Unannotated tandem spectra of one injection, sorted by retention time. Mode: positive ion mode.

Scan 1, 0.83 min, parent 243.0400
peaks = [(84.0862, 6), (86.1018, 5), (116.0539, 6), (120.0841, 11), (129.1074, 6), (134.0638, 24), (144.0495, 13), (150.0600, 5), (151.0602, 9), (162.0587, 100), (163.0622, 12), (175.1223, 6), (190.0214, 12), (199.0440, 4), (208.0344, 16), (218.0152, 5), (226.0426, 10), (236.0266, 7)]

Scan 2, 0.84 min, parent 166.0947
peaks = [(77.0435, 4), (79.0592, 4), (91.0589, 8), (93.0744, 7), (95.0537, 5), (102.0504, 1), (103.0585, 78), (104.0621, 5), (105.0491, 11), (107.0535, 2), (118.0688, 2), (119.0771, 2), (120.0848, 100), (121.0880, 7)]

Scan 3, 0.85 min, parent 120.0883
peaks = [(65.0437, 4), (77.0436, 31), (78.0487, 3), (91.0593, 48), (92.0607, 5), (93.0665, 3), (95.0532, 34), (96.0563, 2), (102.0512, 11), (103.0584, 100), (104.0619, 10), (105.0488, 84), (106.0525, 8), (118.0693, 14), (120.0851, 15)]

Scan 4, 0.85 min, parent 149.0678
peaks = [(72.0858, 6), (77.0444, 15), (79.0606, 9), (84.0488, 5), (91.0605, 6), (95.0540, 27), (103.0587, 30), (105.0487, 38), (107.0536, 100), (108.0570, 6), (112.1148, 5), (135.0300, 4)]

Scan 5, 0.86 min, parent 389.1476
peaks = [(103.0585, 3), (107.0531, 1), (120.0849, 100), (121.0883, 11), (131.0539, 4), (149.0642, 6), (162.0586, 9), (166.0896, 64), (167.0932, 7)]

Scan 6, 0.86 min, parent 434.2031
peaks = [(120.0838, 17), (127.0908, 37), (129.1416, 14), (152.0618, 16), (159.0625, 19), (169.1007, 100), (201.0718, 85), (235.0613, 18), (240.1747, 23), (257.1987, 17), (272.1437, 29), (289.1721, 18), (306.1312, 27), (323.1591, 44), (374.1708, 21), (392.1816, 47), (416.1794, 22), (417.1622, 13)]

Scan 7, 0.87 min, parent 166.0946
peaks = [(77.0436, 5), (79.0591, 5), (91.0589, 8), (93.0743, 7), (95.0535, 5), (102.0508, 1), (103.0585, 76), (104.0618, 6), (105.0491, 11), (107.0533, 3), (118.0690, 2), (119.0765, 2), (120.0847, 100), (121.0880, 7)]

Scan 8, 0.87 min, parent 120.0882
peaks = [(65.0445, 3), (77.0432, 31), (78.0461, 3), (80.0537, 2), (91.0590, 30), (92.0623, 6), (93.0626, 3), (94.0647, 2), (95.0536, 31), (96.0590, 2), (102.0511, 8), (103.0587, 100), (104.0607, 13), (105.0489, 76), (106.0535, 4), (117.0625, 2), (118.0688, 6)]

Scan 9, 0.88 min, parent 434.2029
peaks = [(120.0854, 15), (127.0903, 32), (159.0589, 15), (166.0915, 13), (169.1011, 100), (201.0727, 82), (235.0621, 18), (240.1747, 15), (257.1969, 15), (267.1852, 13), (272.1442, 21), (289.1741, 18), (323.1578, 34), (347.1611, 12), (374.1676, 18), (392.1803, 35), (416.1804, 24), (417.1613, 12)]

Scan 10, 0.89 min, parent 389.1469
peaks = [(84.0865, 1), (103.0569, 3), (107.0546, 2), (120.0848, 100), (121.0879, 9), (129.1071, 1), (131.0524, 5), (149.0629, 3), (162.0586, 12), (163.0610, 1), (166.0897, 63), (167.0933, 5), (168.0717, 1), (224.0588, 1)]

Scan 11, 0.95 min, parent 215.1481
peaks = [(70.0713, 38), (72.0863, 42), (84.9645, 13), (116.0748, 100), (125.0748, 9), (130.0888, 5)]

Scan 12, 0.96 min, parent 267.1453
peaks = [(84.0507, 4), (84.0865, 8), (86.1037, 5), (100.0798, 5), (103.0586, 12), (120.0847, 100), (129.1069, 4), (130.0892, 4), (135.0306, 4), (136.0748, 4), (147.1168, 4), (149.0111, 3), (150.0828, 6), (152.0631, 4), (153.0452, 16), (154.0280, 3), (162.0567, 3), (166.0918, 9)]

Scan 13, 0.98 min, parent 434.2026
peaks = [(112.0437, 12), (127.0912, 36), (151.0914, 13), (159.0634, 18), (169.1010, 100), (201.0721, 79), (235.0589, 12), (240.1739, 16), (257.2006, 17), (272.1448, 23), (289.1714, 19), (304.1200, 12), (306.1326, 24), (323.1591, 34), (374.1707, 17), (375.1547, 11), (392.1809, 41), (416.1792, 19)]

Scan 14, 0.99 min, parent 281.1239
peaks = [(70.0697, 10), (84.0855, 16), (86.1009, 5), (103.0595, 12), (110.0724, 9), (120.0842, 100), (121.0710, 4), (121.0881, 9), (129.1069, 6), (130.0915, 8), (136.0791, 4), (146.0618, 4), (147.1161, 6), (149.0286, 4), (151.1269, 17), (233.1106, 4), (235.1848, 33), (236.1870, 5)]

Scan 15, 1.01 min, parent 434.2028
peaks = [(112.0434, 10), (127.0909, 37), (151.0904, 10), (159.0625, 14), (169.1010, 100), (183.1171, 12), (201.0727, 71), (235.0609, 11), (240.1742, 15), (257.2000, 18), (272.1457, 20), (289.1727, 16), (306.1327, 22), (323.1594, 36), (374.1704, 18), (392.1805, 40), (416.1814, 21), (417.1673, 12)]

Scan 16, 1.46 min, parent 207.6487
peaks = [(84.0840, 8), (110.0752, 6), (116.0530, 9), (128.0547, 9), (134.0660, 9), (144.0473, 58), (146.0649, 13), (148.0442, 13), (162.0579, 100), (163.0585, 9), (206.0497, 6)]

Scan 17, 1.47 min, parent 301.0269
peaks = [(70.0693, 7), (84.0869, 7), (86.1014, 7), (107.0640, 14), (108.0726, 29), (110.0774, 5), (159.0849, 4), (169.0647, 7), (185.0861, 42), (186.0932, 100), (187.0957, 11), (204.0367, 19), (205.0403, 4), (206.0333, 7), (219.0476, 9), (221.0617, 47), (222.0621, 7), (223.0581, 12)]

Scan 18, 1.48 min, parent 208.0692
peaks = [(107.0553, 6), (116.0517, 6), (128.0520, 5), (134.0641, 11), (144.0481, 49), (145.0556, 4), (146.0623, 7), (148.0424, 16), (162.0580, 100), (163.0630, 6)]

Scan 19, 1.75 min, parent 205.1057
peaks = [(91.0591, 5), (115.0584, 21), (116.0639, 3), (117.0617, 10), (118.0693, 95), (119.0732, 6), (130.0689, 14), (132.0845, 34), (142.0692, 22), (143.0767, 40), (144.0845, 48), (145.0876, 3), (146.0638, 100), (147.0678, 5), (159.0974, 18), (160.0815, 3), (170.0638, 16), (188.0752, 18)]

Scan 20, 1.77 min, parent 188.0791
peaks = [(84.0864, 3), (91.0582, 15), (115.0580, 40), (116.0637, 8), (117.0629, 17), (118.0690, 100), (119.0714, 6), (128.0527, 3), (141.0615, 3), (142.0691, 31), (143.0768, 85), (144.0480, 2), (144.0845, 26), (145.0881, 3), (146.0640, 40), (147.0639, 2), (155.0643, 8), (170.0632, 8)]

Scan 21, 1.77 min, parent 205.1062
peaks = [(91.0592, 8), (115.0586, 21), (117.0623, 15), (118.0693, 93), (119.0720, 5), (130.0689, 19), (132.0848, 34), (142.0692, 24), (143.0770, 47), (144.0843, 50), (145.0875, 4), (146.0637, 100), (147.0672, 7), (155.0641, 6), (159.0958, 20), (160.0816, 3), (170.0643, 19), (188.0741, 17)]

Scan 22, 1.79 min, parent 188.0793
peaks = [(91.0587, 20), (92.0622, 3), (115.0584, 37), (116.0639, 5), (117.0626, 18), (118.0691, 100), (119.0713, 6), (127.0594, 2), (128.0559, 2), (140.0539, 2), (141.0618, 2), (142.0694, 26), (143.0765, 83), (144.0841, 29), (146.0638, 36), (147.0676, 3), (155.0647, 7), (170.0640, 11)]

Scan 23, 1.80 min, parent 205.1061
peaks = [(91.0580, 7), (115.0582, 18), (117.0627, 13), (118.0691, 94), (119.0716, 6), (130.0687, 18), (132.0847, 33), (142.0689, 23), (143.0765, 45), (144.0842, 43), (145.0870, 3), (146.0637, 100), (147.0671, 7), (155.0640, 5), (159.0958, 16), (160.0794, 3), (170.0635, 18), (188.0740, 17)]

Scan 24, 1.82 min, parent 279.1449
peaks = [(70.0688, 5), (82.0691, 3), (84.0846, 3), (84.9642, 2), (91.0588, 22), (100.0800, 17), (107.0522, 2), (114.0579, 2), (116.0743, 23), (118.0702, 3), (118.0909, 12), (119.0529, 21), (123.0830, 11), (136.0794, 100), (137.0829, 5)]

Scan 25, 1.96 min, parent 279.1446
peaks = [(70.0714, 3), (91.0587, 16), (92.0628, 2), (100.0805, 4), (114.0587, 3), (116.0743, 20), (117.0762, 1), (118.0696, 2), (118.0904, 1), (119.0537, 17), (120.0572, 3), (120.0860, 3), (136.0798, 100), (137.0829, 6), (149.0208, 1)]

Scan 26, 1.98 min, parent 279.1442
peaks = [(70.0698, 6), (84.0869, 1), (91.0589, 17), (107.0537, 2), (110.0747, 1), (116.0747, 26), (117.0781, 2), (118.0695, 2), (119.0527, 19), (120.0586, 2), (120.0848, 3), (136.0794, 100), (137.0827, 9), (147.0495, 2), (220.0981, 1)]

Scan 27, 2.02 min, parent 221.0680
peaks = [(80.0442, 4), (107.0644, 27), (108.0725, 65), (149.0173, 4), (159.0823, 6), (169.0678, 4), (170.0738, 10), (171.0800, 4), (185.0849, 71), (186.0932, 100), (187.0990, 8)]

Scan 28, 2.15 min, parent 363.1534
peaks = [(86.0400, 10), (110.0760, 4), (132.0857, 3), (141.0679, 5), (150.0606, 6), (167.1109, 3), (176.0742, 5), (205.1018, 6), (232.1105, 4), (233.1022, 4), (260.1056, 28), (261.1002, 3), (276.1021, 3), (278.1160, 30), (279.1165, 5), (285.0965, 3), (304.0957, 100), (305.1026, 15)]

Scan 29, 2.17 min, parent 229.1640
peaks = [(69.0765, 7), (70.0715, 26), (72.0870, 5), (84.0847, 6), (86.1010, 65), (110.0744, 6), (116.0750, 100), (138.0955, 5)]

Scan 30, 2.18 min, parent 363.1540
peaks = [(86.0397, 19), (86.1014, 3), (110.0749, 4), (113.0734, 3), (150.0591, 5), (205.0995, 3), (232.1100, 8), (260.1042, 22), (261.1072, 4), (276.1045, 2), (278.1165, 38), (279.1203, 5), (285.1013, 3), (304.0952, 100), (305.0988, 12), (318.2196, 3)]

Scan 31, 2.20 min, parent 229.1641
peaks = [(69.0741, 8), (70.0711, 28), (84.0842, 5), (86.1017, 90), (110.0749, 12), (116.0745, 100), (117.0756, 5)]

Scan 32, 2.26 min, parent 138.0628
peaks = [(78.0384, 100), (79.0457, 85), (96.0485, 74), (108.0487, 38), (111.0345, 7), (124.0431, 36), (125.0486, 6)]

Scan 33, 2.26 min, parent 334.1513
peaks = [(72.0840, 4), (86.1004, 7), (102.0589, 6), (110.0766, 5), (120.0854, 6), (129.1061, 9), (130.0704, 18), (132.0853, 28), (136.0798, 5), (142.0664, 5), (144.0836, 31), (147.1134, 4), (156.0774, 4), (159.0948, 100), (170.0628, 23), (216.1271, 5), (299.1060, 5), (317.1157, 5)]

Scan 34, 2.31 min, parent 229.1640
peaks = [(69.0750, 4), (70.0704, 29), (84.0864, 6), (86.1013, 72), (87.1049, 2), (110.0744, 3), (116.0748, 100), (117.0792, 3), (129.1063, 3), (130.0931, 3)]

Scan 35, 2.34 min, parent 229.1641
peaks = [(69.0756, 3), (70.0709, 26), (71.0732, 2), (72.0855, 3), (84.0844, 4), (86.1013, 72), (87.1039, 4), (91.0592, 2), (116.0745, 100), (117.0787, 3), (130.0908, 3), (147.1226, 2)]

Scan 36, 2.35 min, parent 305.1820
peaks = [(74.0665, 10), (82.0685, 8), (84.0485, 6), (84.0846, 7), (86.1003, 16), (100.0799, 100), (110.0743, 15), (132.1060, 17), (145.1002, 17), (146.0848, 43), (158.1199, 6), (169.1401, 7), (203.0045, 6), (215.1426, 9), (239.0241, 9), (245.1281, 8), (257.0346, 9), (259.1701, 7)]

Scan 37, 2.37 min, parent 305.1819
peaks = [(74.0641, 11), (82.0705, 9), (86.1005, 15), (100.0799, 100), (101.0804, 11), (110.0722, 18), (128.0758, 8), (130.0889, 11), (132.1056, 18), (136.0782, 7), (145.1005, 38), (146.0852, 40), (156.0730, 11), (173.0951, 14), (187.1480, 8), (233.1517, 7), (257.0322, 8), (259.1676, 7)]

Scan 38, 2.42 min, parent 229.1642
peaks = [(69.0766, 2), (70.0707, 41), (72.0860, 35), (74.0684, 2), (84.0856, 5), (86.1009, 69), (87.1044, 4), (100.0809, 2), (116.0448, 2), (116.0740, 100), (117.0762, 3), (120.0837, 2), (130.0910, 4), (132.1089, 3), (142.1276, 2), (147.1168, 3), (185.0735, 2), (187.1491, 2)]

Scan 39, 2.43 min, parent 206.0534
peaks = [(104.0540, 5), (105.0452, 3), (107.0540, 2), (132.0482, 95), (133.0514, 8), (135.0949, 2), (144.0470, 2), (148.0442, 16), (160.0421, 20), (162.0599, 7), (178.0534, 100), (179.0583, 5)]

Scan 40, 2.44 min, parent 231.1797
peaks = [(69.0753, 2), (70.0702, 28), (71.0733, 2), (72.0861, 100), (73.0882, 2), (82.0670, 1), (84.0849, 2), (86.1009, 56), (87.1080, 2), (110.0767, 2), (116.0746, 76), (117.0779, 3), (118.0786, 2), (130.0910, 1), (132.1065, 9)]

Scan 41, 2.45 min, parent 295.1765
peaks = [(70.0705, 7), (84.0863, 18), (86.1011, 100), (87.1063, 9), (119.0534, 9), (120.0844, 7), (123.0479, 10), (129.1056, 9), (130.0901, 15), (136.0795, 41), (137.0650, 12), (147.1168, 14), (162.0574, 7), (165.0586, 23), (182.0873, 17), (201.1250, 6), (206.1202, 6), (246.1814, 6)]

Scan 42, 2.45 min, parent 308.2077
peaks = [(72.0861, 5), (84.0854, 10), (86.1005, 6), (100.0795, 7), (110.0755, 8), (130.0896, 5), (137.1112, 100), (138.1143, 7), (156.0822, 6), (205.1716, 5), (220.1833, 10), (221.1686, 42), (222.2003, 8), (262.1947, 13), (264.2092, 66), (265.2136, 10), (266.1890, 42), (267.1932, 6)]

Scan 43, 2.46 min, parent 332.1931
peaks = [(74.0659, 19), (84.0499, 24), (86.1019, 33), (102.0594, 59), (112.0809, 25), (129.1047, 9), (130.0898, 100), (132.1061, 35), (155.0860, 26), (156.0800, 8), (157.1005, 21), (173.0956, 76), (175.1111, 40), (197.1312, 26), (201.0876, 9), (215.1410, 9), (233.1526, 10), (243.1381, 20)]

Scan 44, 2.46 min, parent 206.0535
peaks = [(84.0870, 2), (84.9630, 1), (104.0538, 6), (105.0384, 3), (118.0690, 2), (120.0850, 3), (132.0480, 79), (133.0506, 5), (148.0440, 3), (151.1245, 1), (160.0432, 19), (178.0538, 100), (179.0566, 7)]

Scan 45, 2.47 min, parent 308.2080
peaks = [(84.0846, 7), (86.1018, 5), (110.0747, 5), (128.1125, 4), (130.0903, 4), (137.1113, 100), (138.1149, 7), (150.1192, 4), (205.1729, 4), (220.1833, 13), (221.1677, 43), (222.1980, 8), (246.2042, 4), (262.1940, 14), (264.2095, 65), (265.2135, 10), (266.1891, 32), (267.1907, 5)]

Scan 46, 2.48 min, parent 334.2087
peaks = [(74.0655, 13), (84.0492, 12), (86.1012, 12), (102.0599, 18), (112.0807, 8), (113.0756, 6), (130.0901, 100), (131.0918, 5), (132.1058, 29), (136.0784, 8), (157.1002, 14), (173.0957, 17), (175.1119, 31), (185.0960, 8), (187.1481, 8), (197.1338, 9), (203.1061, 9), (233.1523, 14)]

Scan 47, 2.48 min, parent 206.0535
peaks = [(77.0428, 1), (84.0855, 5), (95.0546, 1), (103.0584, 9), (104.0529, 4), (105.0477, 1), (120.0850, 9), (130.0890, 1), (132.0483, 84), (133.0497, 4), (146.0647, 2), (148.0431, 1), (160.0426, 18), (178.0534, 100), (179.0568, 6)]

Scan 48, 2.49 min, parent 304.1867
peaks = [(84.0853, 13), (85.0332, 73), (86.1015, 14), (97.0698, 33), (100.0799, 21), (110.0760, 13), (113.0754, 8), (115.0796, 29), (125.0642, 100), (137.1115, 25), (143.0737, 52), (144.1061, 25), (150.0607, 10), (161.0840, 8), (221.1680, 10), (227.0932, 26), (258.1180, 9), (264.2100, 15)]

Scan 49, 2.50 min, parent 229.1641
peaks = [(70.0701, 25), (71.0734, 1), (72.0862, 10), (84.0845, 1), (86.1010, 40), (98.0625, 1), (103.0596, 1), (110.0756, 1), (113.1107, 2), (116.0747, 100), (117.0765, 3), (121.0671, 2), (123.0485, 4), (141.1076, 4), (147.1164, 1), (149.0648, 5), (163.0791, 3), (182.0671, 1)]

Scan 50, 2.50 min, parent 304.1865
peaks = [(84.0847, 8), (85.0332, 71), (86.1006, 15), (97.0701, 15), (100.0800, 17), (115.0797, 14), (125.0638, 100), (126.0677, 11), (137.1118, 47), (143.0736, 28), (144.1059, 23), (150.0626, 15), (221.1666, 25), (227.0932, 15), (245.1050, 10), (258.1150, 7), (264.2121, 24), (266.1898, 14)]

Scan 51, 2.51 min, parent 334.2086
peaks = [(70.0715, 9), (74.0664, 14), (84.0865, 10), (86.1017, 24), (102.0592, 10), (112.0806, 15), (116.0739, 11), (120.0851, 11), (130.0901, 100), (132.1061, 24), (136.0806, 25), (141.0724, 10), (157.0992, 18), (175.1116, 41), (197.1338, 11), (203.1047, 14), (215.1423, 9), (272.1612, 10)]

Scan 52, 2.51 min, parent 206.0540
peaks = [(84.0862, 10), (95.0515, 3), (103.0581, 10), (104.0517, 4), (105.0477, 5), (120.0847, 15), (130.0916, 6), (132.0483, 75), (133.0508, 7), (144.0866, 2), (146.0610, 3), (160.0424, 22), (178.0538, 100), (179.0553, 7), (206.0510, 3)]

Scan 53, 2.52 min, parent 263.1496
peaks = [(70.0704, 33), (84.0483, 5), (84.0873, 7), (86.1013, 8), (110.0769, 7), (116.0778, 6), (120.0827, 17), (130.0902, 5), (132.0814, 5), (137.0645, 10), (142.0676, 19), (145.0322, 9), (170.0638, 100), (171.0672, 4), (188.0741, 27), (189.0786, 5), (202.1488, 5), (261.1230, 6)]

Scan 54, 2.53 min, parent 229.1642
peaks = [(70.0705, 29), (71.0720, 1), (72.0870, 4), (84.0866, 2), (86.1008, 42), (110.0745, 2), (113.1096, 1), (116.0747, 100), (117.0789, 2), (123.0485, 4), (130.0892, 1), (141.1051, 2), (149.0638, 6), (163.0797, 2), (184.0971, 1)]

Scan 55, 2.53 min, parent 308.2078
peaks = [(84.0858, 5), (86.1009, 5), (110.0752, 4), (128.1123, 4), (137.1111, 100), (138.1152, 8), (205.1708, 4), (220.1848, 8), (221.1678, 41), (222.1710, 5), (222.1999, 7), (246.1998, 5), (262.1941, 14), (264.2104, 69), (265.2132, 9), (266.1897, 36), (267.1913, 4), (290.1869, 4)]

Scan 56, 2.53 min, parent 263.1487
peaks = [(70.0709, 21), (84.0851, 6), (86.1014, 6), (107.0523, 5), (110.0753, 9), (115.0614, 6), (118.0687, 4), (120.0863, 11), (136.0777, 7), (137.0636, 4), (142.0695, 22), (170.0635, 100), (171.0658, 14), (177.0598, 6), (188.0750, 39), (202.1485, 6), (213.0367, 4), (245.1345, 5)]

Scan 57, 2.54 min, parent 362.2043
peaks = [(74.0654, 11), (84.0494, 12), (86.1002, 13), (101.0755, 16), (102.0593, 26), (132.1050, 19), (140.0741, 68), (141.0701, 14), (142.0909, 8), (158.0858, 22), (159.0785, 10), (168.0691, 25), (185.0958, 25), (197.1323, 22), (203.1068, 100), (204.1086, 8), (231.1006, 16), (243.1367, 29)]

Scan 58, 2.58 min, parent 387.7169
peaks = [(84.0863, 16), (86.1023, 25), (129.1071, 32), (130.0867, 18), (141.0688, 17), (143.0507, 15), (147.1154, 45), (157.1005, 15), (159.0808, 23), (187.0744, 26), (201.1255, 22), (202.0886, 15), (226.1548, 21), (239.1067, 25), (244.1693, 100), (245.1721, 17), (281.1133, 18), (331.2027, 27)]

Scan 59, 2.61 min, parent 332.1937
peaks = [(70.0710, 17), (84.0857, 16), (86.1005, 58), (110.0765, 13), (130.0904, 16), (131.0860, 21), (132.1043, 25), (136.0785, 14), (147.1168, 17), (152.0763, 14), (180.0694, 14), (187.1129, 14), (198.0794, 13), (215.1040, 12), (217.1214, 100), (218.1223, 14), (221.0939, 24), (229.1592, 20)]

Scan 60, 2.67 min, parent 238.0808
peaks = [(84.0861, 4), (86.1018, 4), (104.0547, 4), (105.0616, 12), (108.0463, 5), (120.0849, 10), (130.0692, 7), (133.0562, 58), (134.0623, 6), (146.0280, 12), (160.0428, 11), (161.0510, 100), (162.0590, 23), (164.0393, 8), (175.0994, 4), (176.0727, 22), (178.0531, 59), (188.0382, 7)]

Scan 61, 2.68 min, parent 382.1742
peaks = [(72.0850, 12), (84.0854, 12), (120.0848, 100), (126.0588, 58), (130.0926, 11), (136.0801, 12), (144.0695, 26), (153.0676, 14), (154.0520, 17), (162.0580, 26), (166.0892, 47), (171.0793, 32), (189.0903, 89), (201.1281, 12), (217.0869, 15), (231.1167, 18), (244.1677, 11), (277.1209, 11)]

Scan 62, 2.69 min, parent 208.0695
peaks = [(89.0433, 1), (92.0544, 1), (106.0697, 1), (107.0531, 1), (116.0534, 12), (117.0575, 1), (134.0639, 16), (135.0683, 1), (144.0484, 24), (145.0521, 2), (148.0431, 5), (162.0587, 100), (163.0618, 7)]

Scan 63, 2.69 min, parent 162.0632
peaks = [(77.0438, 2), (79.0599, 5), (89.0434, 41), (90.0439, 2), (91.0616, 2), (95.0536, 2), (105.0492, 3), (106.0697, 5), (107.0536, 14), (116.0538, 100), (117.0375, 2), (117.0601, 12), (126.0375, 2), (133.0559, 8), (134.0643, 39), (144.0482, 74), (145.0508, 9), (154.0458, 3)]

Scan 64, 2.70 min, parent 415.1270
peaks = [(162.0587, 100), (163.0623, 10), (190.0535, 14), (191.0563, 2), (208.0638, 61), (209.0669, 6)]

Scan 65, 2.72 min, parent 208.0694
peaks = [(89.0433, 1), (92.0539, 2), (106.0696, 1), (107.0535, 1), (116.0535, 14), (117.0573, 1), (134.0639, 18), (135.0674, 1), (144.0484, 27), (145.0518, 2), (148.0432, 8), (162.0589, 100), (163.0620, 7)]

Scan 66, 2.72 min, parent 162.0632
peaks = [(77.0436, 1), (79.0590, 4), (89.0433, 39), (90.0447, 3), (91.0589, 3), (95.0529, 2), (105.0485, 4), (106.0692, 6), (107.0532, 14), (116.0535, 100), (117.0587, 10), (126.0379, 2), (133.0563, 8), (134.0638, 37), (135.0671, 3), (144.0489, 62), (145.0514, 6), (154.0425, 1)]

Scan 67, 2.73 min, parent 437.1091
peaks = [(162.0587, 24), (163.0618, 3), (190.0543, 4), (191.0730, 1), (208.0637, 5), (230.0457, 100), (231.0490, 13), (232.0517, 1), (238.0425, 1), (246.0106, 2), (248.0554, 1), (256.0518, 2), (264.0215, 6), (282.0311, 13), (283.0338, 2), (300.0415, 2)]

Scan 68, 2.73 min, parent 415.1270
peaks = [(162.0587, 100), (163.0619, 10), (190.0533, 23), (191.0567, 3), (208.0638, 40), (209.0674, 5)]

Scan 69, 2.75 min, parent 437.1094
peaks = [(120.0853, 1), (162.0585, 28), (163.0619, 3), (175.1229, 1), (190.0528, 4), (191.0720, 1), (208.0640, 4), (230.0455, 100), (231.0484, 12), (231.1164, 1), (238.0416, 2), (246.0109, 2), (256.0533, 2), (264.0209, 6), (282.0310, 15), (283.0348, 3), (300.0430, 2), (435.2766, 2)]

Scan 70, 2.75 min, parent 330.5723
peaks = [(144.0481, 5), (162.0586, 100), (163.0621, 9), (190.0534, 6), (192.0377, 4), (202.0212, 7), (210.0467, 8), (220.0305, 9), (228.0575, 6), (229.1592, 5), (238.0426, 14), (246.0116, 6), (254.0362, 7), (256.0523, 13), (264.0204, 18), (282.0313, 40), (283.0338, 4), (300.0411, 6)]

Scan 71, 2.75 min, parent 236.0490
peaks = [(86.1016, 9), (107.0547, 4), (110.0767, 6), (116.0532, 9), (120.0847, 6), (130.0918, 5), (134.0645, 15), (144.0490, 16), (148.0437, 6), (162.0584, 100), (163.0616, 9), (192.0368, 7), (202.0196, 6), (208.0096, 6), (210.0472, 8), (217.9986, 8), (220.0320, 10), (228.0601, 4)]

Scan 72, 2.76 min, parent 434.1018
peaks = [(86.1019, 4), (120.0853, 4), (158.0967, 4), (162.0587, 70), (163.0611, 7), (175.1218, 4), (187.1475, 3), (190.0529, 12), (191.0746, 3), (203.1034, 3), (208.0639, 17), (230.0454, 100), (246.0095, 6), (256.0530, 4), (264.0207, 13), (282.0311, 34), (283.0336, 5), (300.0402, 7)]

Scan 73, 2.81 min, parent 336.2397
peaks = [(70.0713, 14), (72.0867, 28), (86.1024, 14), (99.0964, 19), (100.0800, 100), (107.0542, 35), (110.0751, 23), (129.1070, 15), (136.0807, 21), (146.0645, 23), (147.0573, 22), (149.0660, 13), (162.0598, 14), (171.1521, 29), (188.1809, 16), (206.1212, 48), (220.1362, 31), (319.2021, 24)]

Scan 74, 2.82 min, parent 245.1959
peaks = [(70.0691, 5), (72.0859, 6), (81.0730, 6), (84.0861, 20), (86.1008, 100), (102.0977, 17), (107.0514, 6), (110.0735, 7), (120.0834, 6), (123.1212, 9), (130.0905, 13), (141.1060, 8), (155.1220, 6), (162.0587, 35), (202.0807, 6), (210.0473, 8), (230.0860, 10), (238.0412, 8)]

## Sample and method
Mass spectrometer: impact
Run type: pooled QC
Method: LC-MS C18 positive ESI, maXis Impact
Keywords: Chagas, fecal, Trypanosoma cruzi
